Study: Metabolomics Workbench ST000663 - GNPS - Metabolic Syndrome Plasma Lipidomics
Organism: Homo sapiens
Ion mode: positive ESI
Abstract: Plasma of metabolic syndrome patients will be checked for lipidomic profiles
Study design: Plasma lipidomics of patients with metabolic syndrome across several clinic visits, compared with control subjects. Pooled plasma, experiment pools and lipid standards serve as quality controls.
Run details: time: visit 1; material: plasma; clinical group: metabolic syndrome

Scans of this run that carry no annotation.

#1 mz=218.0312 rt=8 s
Mass|height
56.963|4
71.950|4
98.970|100
116.978|6
139.994|18
158.002|20
158.986|18
159.022|5
176.013|5
200.011|4

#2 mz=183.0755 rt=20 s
Mass|height
65.037|7
67.052|4
82.062|2
92.044|12
94.060|3
109.070|7
120.037|5
123.048|3
137.063|100
165.056|65

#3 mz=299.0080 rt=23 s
Mass|height
130.944|4
135.003|100
180.894|5
186.996|5
217.013|18
217.077|16
217.100|12
239.002|7
258.087|12
299.008|38

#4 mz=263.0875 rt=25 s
Mass|height
101.010|10
104.993|39
136.977|7
164.921|12
180.895|33
180.976|6
181.023|23
202.969|10
203.119|8
263.091|100

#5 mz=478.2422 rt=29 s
Mass|height
117.054|47
135.078|15
173.091|15
209.115|20
251.128|54
297.123|42
443.202|79
450.204|53
460.192|47
478.240|100

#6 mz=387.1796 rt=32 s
Mass|height
105.070|100
121.063|20
219.135|10
281.096|7
327.177|15
334.232|8
369.142|8
369.169|8
369.209|30
387.174|84

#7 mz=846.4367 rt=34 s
Mass|height
119.086|14
135.080|5
281.139|10
295.117|2
397.201|3
413.884|1
415.211|100
432.237|43
846.440|15

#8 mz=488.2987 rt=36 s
Mass|height
74.097|32
119.085|12
488.302|100

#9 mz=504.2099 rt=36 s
Mass|height
57.036|8
88.112|32
89.116|17
93.011|5
147.015|10
149.034|5
155.101|14
191.083|6
477.141|9
504.211|100

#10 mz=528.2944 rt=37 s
Mass|height
107.089|7
119.085|45
135.079|14
147.066|4
281.139|12
295.108|5
397.194|6
415.207|100
468.136|16
528.288|22

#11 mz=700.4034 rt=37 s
Mass|height
119.087|3
201.053|7
208.167|4
226.142|4
268.190|13
286.143|100
286.201|11
415.214|13
432.235|5
700.405|10

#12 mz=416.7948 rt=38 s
Mass|height
91.055|5
117.069|2
118.074|3
119.086|100
120.090|60
134.068|2
135.080|6
136.084|3
281.137|2
398.208|2

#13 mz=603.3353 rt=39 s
Mass|height
132.069|4
189.136|100
415.206|8
416.216|13
453.143|5
453.169|43
513.193|10
543.268|5
543.300|7
603.332|16

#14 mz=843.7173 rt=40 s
Mass|height
415.213|85
416.210|100
428.258|30
429.241|53
429.268|50
429.297|47
432.235|50
433.242|60
437.197|31
453.169|45

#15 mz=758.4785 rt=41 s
Mass|height
119.085|5
281.137|2
342.261|2
344.195|3
344.234|5
344.278|100
415.210|32
432.236|14
437.192|3
473.265|7

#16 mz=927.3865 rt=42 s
Mass|height
379.103|1
453.157|7
471.169|1
495.191|3
496.194|2
513.177|100
867.358|18
927.382|34

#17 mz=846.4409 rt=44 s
Mass|height
119.086|13
135.081|5
281.139|10
295.117|3
397.200|3
413.882|2
415.210|100
432.236|40
846.436|12

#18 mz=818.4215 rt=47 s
Mass|height
119.086|8
135.081|2
281.139|4
331.130|14
387.193|100
404.219|22
415.210|72
432.237|22
801.388|3
818.419|26

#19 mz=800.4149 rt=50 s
Mass|height
119.086|12
135.082|2
281.137|8
313.118|10
369.182|46
386.207|18
397.202|3
415.211|100
432.236|25
800.413|15

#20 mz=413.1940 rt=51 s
Mass|height
79.060|5
105.078|5
111.046|6
129.059|4
133.065|100
135.079|5
263.131|21
279.124|65
395.189|9
413.191|55

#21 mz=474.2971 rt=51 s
Mass|height
59.063|100
88.116|10
119.087|54
135.081|12
261.116|15
281.140|10
415.211|9
439.235|11
457.218|38
457.249|13

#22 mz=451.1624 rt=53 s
Mass|height
175.015|7
321.029|7
331.130|30
369.174|5
377.091|14
387.198|9
395.098|23
433.152|16
434.177|7
451.163|100

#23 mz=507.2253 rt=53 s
Mass|height
331.136|15
377.066|2
377.087|21
387.197|5
395.100|22
421.225|10
433.153|33
451.161|100
471.349|8
490.275|11

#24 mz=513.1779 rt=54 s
Mass|height
185.010|4
189.021|4
209.045|4
229.053|5
233.044|6
319.082|10
379.107|12
453.159|61
471.166|11
513.177|100

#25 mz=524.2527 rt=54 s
Mass|height
175.014|2
331.131|15
339.040|3
377.090|8
387.193|10
395.099|20
433.152|9
451.162|100
507.233|2
524.255|8

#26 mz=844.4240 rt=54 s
Mass|height
119.085|8
263.127|4
279.121|17
281.140|9
413.195|63
415.210|100
430.219|21
432.237|34
460.275|5
844.436|30

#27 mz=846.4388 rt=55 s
Mass|height
119.085|10
135.080|3
281.138|8
295.117|2
397.199|2
415.211|100
432.237|29
846.439|11

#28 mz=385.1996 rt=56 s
Mass|height
105.070|6
133.064|100
233.120|3
251.127|43
259.135|4
269.081|9
282.089|4
283.090|5
296.101|5
339.109|25

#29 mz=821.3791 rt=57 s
Mass|height
407.184|82
407.240|2
421.206|2
423.165|1
423.203|2
437.193|100
449.156|1
453.174|2
479.243|1
821.387|36

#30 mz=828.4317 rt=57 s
Mass|height
119.086|20
263.129|15
281.140|5
397.201|100
414.228|78
415.210|51
432.239|24
437.193|4
768.237|4
828.434|38

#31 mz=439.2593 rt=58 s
Mass|height
113.059|9
119.085|100
133.064|22
214.953|38
256.965|25
258.949|10
261.111|34
274.979|14
304.124|12
305.121|13

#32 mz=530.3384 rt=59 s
Mass|height
88.114|12
409.172|6
410.172|25
418.090|9
473.144|12
473.157|7
474.148|100
495.282|5
513.137|10
530.345|49

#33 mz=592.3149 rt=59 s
Mass|height
88.113|34
184.069|3
472.184|2
506.208|5
512.412|9
518.165|3
532.082|3
532.364|3
575.274|6
592.313|100

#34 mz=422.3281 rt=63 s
Mass|height
85.031|5
175.014|10
231.085|5
293.032|13
349.096|59
387.231|8
387.270|4
405.160|62
405.284|8
422.327|100

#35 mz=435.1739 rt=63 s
Mass|height
119.081|6
119.090|8
256.972|4
374.935|26
418.208|5
435.172|100

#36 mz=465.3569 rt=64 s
Mass|height
69.046|37
263.126|56
275.042|16
405.178|100
405.234|60
405.246|20
409.069|80
430.334|62
447.331|32

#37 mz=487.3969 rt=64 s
Mass|height
281.248|59
339.117|92
381.125|38
416.364|100
442.226|25
469.251|25
470.195|34
470.270|89
470.377|51
487.401|52

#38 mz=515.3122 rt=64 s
Mass|height
59.063|15
100.110|4
119.029|2
119.084|4
455.184|2
515.308|100

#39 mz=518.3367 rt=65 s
Mass|height
104.108|19
119.083|6
124.999|8
184.072|100
415.214|18
445.146|9
500.313|33
501.219|22
501.287|7
516.668|8

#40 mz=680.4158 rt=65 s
Mass|height
135.082|2
184.074|24
263.130|6
267.170|5
351.155|3
368.180|3
397.204|9
662.407|1
670.322|2
680.413|100

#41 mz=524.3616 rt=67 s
Mass|height
121.067|8
133.086|9
221.152|11
331.133|15
395.105|32
433.154|12
451.166|100
507.224|11
515.837|18
524.359|72

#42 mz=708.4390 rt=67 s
Mass|height
184.073|19
277.211|2
396.227|1
413.197|1
478.260|2
534.277|2
648.317|15
648.355|2
691.460|3
708.444|100

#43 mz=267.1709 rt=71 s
Mass|height
80.974|4
80.990|3
98.986|100
155.034|4
155.046|23
211.100|7
211.111|12

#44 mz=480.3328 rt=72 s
Mass|height
121.066|22
133.091|15
177.115|21
209.116|19
223.062|15
408.751|30
420.183|30
463.193|25
471.821|63
480.336|100

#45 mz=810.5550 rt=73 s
Mass|height
119.086|1
133.085|2
207.101|1
247.206|1
263.127|8
291.232|3
397.201|65
414.228|3
793.528|11
810.555|100

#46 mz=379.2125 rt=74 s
Mass|height
154.931|15
172.942|12
184.076|11
214.953|100
232.967|10
256.963|20
256.998|16
258.952|11
274.970|8
276.965|8

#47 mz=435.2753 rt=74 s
Mass|height
119.087|11
193.011|90
211.028|12
305.140|100
315.152|6
323.144|13
333.161|8
418.212|11
433.774|9
435.280|22

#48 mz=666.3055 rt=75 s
Mass|height
104.105|2
184.073|30
367.191|15
503.179|8
550.250|15
567.126|4
604.186|1
606.275|20
606.293|18
666.302|100

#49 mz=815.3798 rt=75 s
Mass|height
184.071|4
418.716|2
419.180|100
505.193|2
542.312|3
543.328|3
545.330|3
566.311|5
815.380|14

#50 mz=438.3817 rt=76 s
Mass|height
89.057|51
133.090|55
149.022|22
239.150|92
256.971|29
275.979|20
421.271|55
421.333|18
421.351|61
438.386|100

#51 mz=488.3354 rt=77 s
Mass|height
119.085|34
135.078|16
165.091|10
231.098|10
233.193|16
277.216|25
359.210|32
415.213|45
471.274|51
471.331|100

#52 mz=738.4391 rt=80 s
Mass|height
184.071|100
540.309|23
544.338|56
566.309|10
618.281|10
676.240|24
678.255|21
702.386|36
720.407|68
720.428|16

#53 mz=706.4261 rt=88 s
Mass|height
184.072|23
185.078|1
557.286|2
616.349|2
646.352|1
647.337|2
670.407|5
688.411|12
689.399|2
706.421|100

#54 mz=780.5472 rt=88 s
Mass|height
133.085|1
184.072|4
305.245|2
502.347|10
720.422|3
762.396|1
762.434|2
762.473|1
763.521|9
780.542|100

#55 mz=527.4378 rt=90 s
Mass|height
59.062|33
219.172|31
327.203|23
386.272|30
455.191|10
467.168|10
468.281|63
474.348|14
510.282|18
527.438|100

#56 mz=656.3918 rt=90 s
Mass|height
184.071|38
318.178|40
327.188|41
473.280|12
497.336|100
534.273|65
534.298|52
594.292|82
596.340|14

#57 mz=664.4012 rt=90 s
Mass|height
184.072|26
496.335|9
566.328|2
646.386|14
647.311|3
664.393|100

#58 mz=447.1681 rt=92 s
Mass|height
223.050|9
259.015|19
267.167|40
285.174|9
327.178|14
327.212|7
345.189|19
387.208|16
391.113|10
447.169|100

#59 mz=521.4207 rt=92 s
Mass|height
104.107|23
105.110|8
184.072|100
185.076|19
195.035|10
462.259|19
503.330|41
503.407|20
519.665|10
521.416|69

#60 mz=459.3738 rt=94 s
Mass|height
89.060|5
121.064|7
122.068|4
133.085|7
165.091|7
248.207|6
292.235|9
315.179|25
316.182|42
442.324|100

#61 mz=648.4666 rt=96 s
Mass|height
124.998|2
133.085|4
177.111|2
184.072|64
261.222|3
305.244|7
491.287|2
589.348|2
631.436|22
648.464|100

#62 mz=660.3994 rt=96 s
Mass|height
184.073|93
477.322|72
477.368|12
478.335|8
600.292|9
600.322|17
601.307|100
601.347|44
601.389|7
658.250|6

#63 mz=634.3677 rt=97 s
Mass|height
104.101|2
121.066|1
133.086|2
177.110|1
184.073|31
291.229|2
496.332|2
617.384|2
617.423|8
634.370|100

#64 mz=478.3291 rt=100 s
Mass|height
184.043|7
215.142|7
321.029|11
349.056|15
377.093|14
433.162|14
435.165|8
436.170|23
461.182|39
478.328|100

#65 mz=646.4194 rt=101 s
Mass|height
151.084|3
184.073|11
419.251|2
463.323|1
463.353|9
496.347|2
518.333|1
518.800|2
587.341|36
646.417|100

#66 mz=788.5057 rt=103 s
Mass|height
184.073|67
445.200|8
478.263|11
534.280|10
726.367|8
729.362|18
752.446|100
770.432|22
770.465|14
785.958|9

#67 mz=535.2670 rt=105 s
Mass|height
59.062|23
256.964|5
414.941|4
414.962|7
432.959|4
475.212|3
476.224|3
477.217|4
517.406|3
535.268|100

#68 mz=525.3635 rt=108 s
Mass|height
104.106|3
105.111|5
125.001|3
184.072|22
185.077|8
186.079|13
507.351|7
522.330|3
522.343|4
525.365|100

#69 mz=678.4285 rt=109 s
Mass|height
124.999|1
184.072|25
185.078|1
186.078|1
478.257|1
618.338|1
620.392|12
660.404|4
660.422|1
678.424|100

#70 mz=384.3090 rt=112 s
Mass|height
85.103|6
89.062|10
121.063|22
133.084|6
165.090|22
183.101|5
227.128|100
304.232|4
342.217|4
367.287|31

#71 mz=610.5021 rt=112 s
Mass|height
184.073|63
279.234|10
389.343|6
403.356|8
435.350|13
523.355|15
557.458|54
575.465|100
593.474|55
610.501|24

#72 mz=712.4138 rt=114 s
Mass|height
184.073|5
529.348|15
529.405|1
594.382|2
636.378|1
653.342|22
653.402|2
694.454|2
695.450|1
712.411|100

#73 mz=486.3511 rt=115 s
Mass|height
199.168|3
306.224|8
405.364|10
425.263|20
427.277|58
433.366|15
443.280|15
486.349|100

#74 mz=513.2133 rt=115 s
Mass|height
184.072|4
185.074|2
372.700|2
393.182|2
427.121|1
457.148|100
459.370|1
494.348|4
510.352|1
513.210|32

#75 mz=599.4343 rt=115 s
Mass|height
219.178|2
319.194|100
337.205|25
416.313|1
479.186|2
526.282|2
540.315|1
599.431|48

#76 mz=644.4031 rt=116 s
Mass|height
146.982|17
184.071|22
461.281|9
461.323|69
584.273|12
584.293|16
584.348|20
585.266|21
585.311|100
615.263|11

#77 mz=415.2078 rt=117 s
Mass|height
104.105|16
112.995|20
119.086|18
124.995|16
166.067|19
184.073|29
275.163|14
296.058|31
309.207|52
415.207|100

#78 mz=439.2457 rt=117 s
Mass|height
119.085|5
133.063|5
135.081|9
161.131|5
207.100|7
263.126|8
319.193|100
337.205|23
379.216|14
439.247|61

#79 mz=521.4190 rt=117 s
Mass|height
184.072|36
213.050|23
259.010|46
401.195|100
461.205|46
465.175|93
467.386|32
503.404|53
503.425|25
521.423|34

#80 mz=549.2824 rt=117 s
Mass|height
59.063|17
86.098|6
119.085|18
120.091|7
184.071|31
490.241|8
530.368|22
532.200|6
532.276|42
549.284|100

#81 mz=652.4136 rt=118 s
Mass|height
184.074|25
469.351|13
510.350|4
548.300|13
566.309|10
592.354|5
593.321|5
593.346|14
594.370|19
652.408|100

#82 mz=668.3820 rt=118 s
Mass|height
184.072|8
485.323|20
492.273|5
548.305|2
549.240|2
608.322|52
609.310|36
650.382|3
651.291|7
668.388|100

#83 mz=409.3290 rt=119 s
Mass|height
71.090|35
149.025|37
151.071|72
163.083|29
165.092|96
177.091|40
179.100|60
191.102|52
209.117|32
279.034|100

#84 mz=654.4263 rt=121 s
Mass|height
184.073|32
356.149|5
369.179|5
471.373|3
594.301|5
594.337|9
595.370|4
636.393|11
637.314|27
654.432|100

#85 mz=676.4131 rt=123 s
Mass|height
184.072|6
433.294|6
475.340|1
493.348|11
557.286|5
616.174|1
616.355|2
617.342|16
676.414|100

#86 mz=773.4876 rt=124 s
Mass|height
184.073|59
594.360|12
713.403|13
713.471|6
714.341|16
714.391|14
738.482|9
743.405|6
755.463|100
756.478|9

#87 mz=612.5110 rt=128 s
Mass|height
184.071|8
279.232|12
375.357|11
405.371|13
435.333|19
541.461|20
559.472|35
577.474|100
577.499|14
595.491|39

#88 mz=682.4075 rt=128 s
Mass|height
184.071|21
499.337|23
506.357|3
622.335|14
622.366|3
623.329|31
646.401|25
664.405|4
664.434|5
682.413|100

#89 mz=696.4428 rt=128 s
Mass|height
184.072|54
524.379|2
531.273|2
636.314|3
660.419|81
661.414|4
661.436|6
678.420|10
678.451|3
696.439|100

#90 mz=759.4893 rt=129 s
Mass|height
184.072|27
531.265|2
640.370|3
672.434|5
699.431|100
700.392|3
724.406|2
741.397|3
741.476|29
741.518|2

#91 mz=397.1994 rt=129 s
Mass|height
85.066|6
119.085|100
133.063|21
149.023|95
150.022|55
184.071|8

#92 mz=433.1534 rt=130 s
Mass|height
147.116|8
215.140|7
223.050|12
244.993|7
271.205|8
279.113|11
321.027|19
335.181|16
377.089|32
433.153|100

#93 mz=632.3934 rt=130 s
Mass|height
60.082|1
102.128|33
133.062|1
143.116|1
144.118|1
184.073|10
412.179|2
532.286|3
573.309|3
632.389|100

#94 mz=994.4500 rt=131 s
Mass|height
377.091|17
433.152|75
489.212|100
506.239|23
865.262|2
865.300|18
921.339|7
921.372|5
977.422|18
994.450|38

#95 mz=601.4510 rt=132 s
Mass|height
71.064|5
163.113|3
323.201|6
344.129|3
345.209|100
472.232|3
533.270|8
541.213|8
541.290|6
601.447|12

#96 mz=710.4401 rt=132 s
Mass|height
184.072|32
453.769|7
527.330|9
527.356|6
632.399|19
650.401|69
651.323|17
692.384|7
692.412|17
710.437|100

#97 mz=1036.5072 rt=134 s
Mass|height
119.085|4
133.064|2
263.126|2
397.201|8
411.182|5
531.272|100
547.264|2
547.347|2
548.300|41
1036.502|32

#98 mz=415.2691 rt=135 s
Mass|height
98.976|2
119.087|1
294.266|2
295.193|100
313.204|37
331.214|4
355.213|15
355.250|1
373.225|6

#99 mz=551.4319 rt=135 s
Mass|height
119.086|27
120.090|18
237.163|10
238.171|14
295.193|77
313.201|20
313.213|9
414.192|8
534.282|100
551.436|38

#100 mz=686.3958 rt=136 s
Mass|height
184.072|49
481.377|11
502.356|23
503.333|45
503.354|20
626.313|8
626.357|13
627.329|100
627.369|21
684.213|8
